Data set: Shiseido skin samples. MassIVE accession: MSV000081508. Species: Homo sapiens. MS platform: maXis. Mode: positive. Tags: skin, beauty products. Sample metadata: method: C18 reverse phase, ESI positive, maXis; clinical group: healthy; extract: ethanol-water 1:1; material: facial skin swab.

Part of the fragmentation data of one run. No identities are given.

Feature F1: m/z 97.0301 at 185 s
78.9967,999

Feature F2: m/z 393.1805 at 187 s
189.0408,76; 207.0560,50; 233.0690,167; 251.0811,273; 252.0845,64; 277.0969,264; 304.1375,37; 321.1210,73; 326.1446,40; 331.1692,39; 348.1672,63; 359.1767,70; 359.6789,92; 360.1841,43; 362.1928,61; 370.1736,999; 370.6764,352; 371.1741,108

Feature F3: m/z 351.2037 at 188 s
89.0584,628; 101.0610,345; 133.0866,999; 144.0742,299; 167.0722,325; 183.0155,381; 208.0549,358; 233.9910,309; 269.9508,339; 283.1742,413; 315.8741,325; 328.2027,296; 328.9536,316; 330.8932,390; 333.0191,475; 336.8958,296; 349.1726,621; 351.2010,605

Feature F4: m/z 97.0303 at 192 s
78.9958,999

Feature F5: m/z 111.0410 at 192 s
79.0172,353; 87.0121,393; 97.0285,291; 99.0165,999; 100.0348,346; 111.0396,170

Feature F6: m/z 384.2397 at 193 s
89.0602,806; 102.0678,39; 107.0707,89; 124.0796,44; 131.0707,58; 133.0864,999; 134.0905,59; 155.0987,39; 175.0977,77; 177.1134,652; 178.1144,44; 199.1234,123; 221.1413,131; 222.1396,36; 239.1481,74; 265.1646,46; 283.1742,150; 327.2067,52

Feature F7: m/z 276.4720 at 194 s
152.0778,194; 187.0256,210; 194.9087,206; 207.0578,186; 212.9212,264; 218.1006,220; 229.0707,254; 230.9297,390; 233.0714,999; 237.1174,225; 240.1015,235; 242.8935,206; 243.1118,218; 249.1187,390; 251.0843,607; 259.0798,194; 266.9551,392; 271.1372,218

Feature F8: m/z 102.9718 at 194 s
84.9598,999; 97.5332,349; 102.9696,148

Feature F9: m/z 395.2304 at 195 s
89.0609,293; 107.0708,246; 108.0488,136; 133.0856,999; 134.0907,122; 166.0925,279; 177.1147,739; 188.1050,161; 195.1272,138; 221.1365,191; 232.1299,290; 262.8742,130; 265.1708,135; 277.1521,126; 283.1735,205; 286.7417,161; 349.1735,192; 351.8732,134

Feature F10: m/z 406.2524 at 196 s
87.0433,40; 89.0605,774; 90.0642,58; 102.0697,58; 124.0815,57; 131.0706,65; 133.0867,995; 134.0916,39; 155.0991,100; 164.1054,87; 177.1129,999; 178.1149,71; 199.1256,120; 221.1434,221; 239.1486,68; 265.1682,53; 283.1754,148; 327.2020,85

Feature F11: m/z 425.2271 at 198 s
89.0608,383; 133.0867,347; 177.1128,367; 188.1087,64; 196.0815,42; 199.1267,171; 221.1384,73; 232.1258,52; 233.0739,76; 240.1070,47; 249.1161,49; 277.0949,67; 283.1765,107; 327.2036,50; 403.2105,45; 417.2406,151; 417.7418,63; 425.2223,999

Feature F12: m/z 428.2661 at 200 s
87.0658,77; 89.0844,572; 90.0878,77; 117.1216,72; 133.1217,999; 134.1243,164; 175.1436,93; 177.1575,611; 178.1635,54; 199.1776,195; 221.1994,252; 234.9669,63; 265.2324,53; 266.2331,56; 283.2512,57; 284.2564,53; 327.2827,68; 397.3470,64

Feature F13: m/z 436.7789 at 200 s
89.0840,770; 111.1018,65; 133.1213,999; 134.1238,99; 155.1380,102; 166.1354,114; 175.1421,122; 177.1590,758; 188.1555,178; 199.1758,84; 221.1943,188; 232.1868,74; 239.2199,74; 275.9652,84; 356.9652,72; 428.3826,121; 428.8726,85; 429.9182,76

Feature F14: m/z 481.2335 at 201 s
133.1213,293; 177.1575,216; 189.0928,146; 195.1117,111; 233.1272,233; 251.1486,511; 277.1714,282; 392.9314,125; 405.9534,124; 414.3128,113; 436.3246,138; 447.3575,354; 447.8561,229; 450.3660,147; 458.3488,999; 458.8484,439; 459.3497,165; 465.0002,191

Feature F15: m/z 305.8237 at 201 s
91.0887,403; 133.1186,471; 137.0923,439; 153.1316,596; 211.1180,424; 218.1596,999; 228.1692,690; 245.1018,596; 251.1452,377; 254.1926,471; 262.1944,675; 267.1573,413; 269.9826,418; 277.1667,549; 282.0091,492; 288.1613,382; 289.0208,554; 303.1826,403

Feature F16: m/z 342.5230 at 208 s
89.0625,793; 102.0666,339; 131.0547,347; 133.0866,999; 135.0569,325; 137.0633,395; 146.0912,360; 152.0633,620; 153.0594,425; 218.0948,842; 233.0684,498; 240.1164,393; 251.0824,441; 259.0836,341; 277.1018,436; 283.1714,352; 308.9026,520; 327.1985,430

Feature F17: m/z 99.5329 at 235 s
88.0250,806; 90.5292,815; 97.0096,999; 99.5310,641

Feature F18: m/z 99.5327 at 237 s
79.0176,185; 80.9963,115; 88.0253,999; 97.0300,641; 97.0606,17

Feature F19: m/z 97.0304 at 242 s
78.9828,999

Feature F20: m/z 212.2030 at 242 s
142.9827,164; 170.9631,96; 173.1983,28; 175.1498,78; 179.0692,48; 183.9577,120; 184.9361,92; 191.9431,117; 193.9469,165; 196.0682,77; 198.9000,58; 209.9489,117; 210.1404,135; 212.2028,999

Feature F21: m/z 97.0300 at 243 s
78.9984,999

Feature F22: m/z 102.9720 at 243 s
84.9605,999; 88.0252,182; 90.0178,148; 97.0315,461; 102.9685,390

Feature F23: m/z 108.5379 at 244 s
79.0200,827; 97.0301,853; 100.0290,95; 105.0157,999

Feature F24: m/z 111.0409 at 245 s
75.9459,580; 82.9418,752; 84.9615,999; 97.0258,304; 98.9096,447; 99.9520,190

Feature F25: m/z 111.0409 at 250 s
79.0175,598; 86.9951,129; 87.1180,94; 87.8717,83; 88.0224,556; 88.0444,287; 88.1002,56; 97.0307,999; 99.0121,173; 100.0315,129; 109.0371,137; 111.0371,178

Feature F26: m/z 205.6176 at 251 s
123.1334,548; 134.9428,490; 139.9323,432; 160.9874,509; 170.9629,328; 176.1873,316; 179.0778,401; 182.9812,328; 185.1029,274; 186.9350,255; 203.1112,999

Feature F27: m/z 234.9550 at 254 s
151.0228,154; 171.2062,26; 191.0908,80; 198.9264,156; 202.9501,477; 205.2383,104; 207.0524,158; 209.9511,340; 211.9551,290; 216.9447,123; 220.1317,217; 234.9540,999

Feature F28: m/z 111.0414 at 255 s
79.0183,999; 87.0041,611; 88.0266,757; 96.0097,799; 99.0139,876; 108.9600,370

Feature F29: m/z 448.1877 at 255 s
235.9068,580; 236.9136,645; 243.7680,495; 251.0065,470; 268.9055,427; 270.9230,448; 277.0956,628; 280.9244,444; 309.2008,487; 335.8481,440; 337.8775,534; 349.1019,461; 374.8062,760; 397.8330,452; 407.8516,546; 409.7495,482; 428.8466,465; 448.1844,999

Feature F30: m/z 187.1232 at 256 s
88.9117,12; 116.9320,26; 134.9406,45; 142.1323,34; 148.0781,45; 151.9485,38; 152.9542,53; 169.1064,8; 170.9629,161; 177.9695,84; 187.1226,999
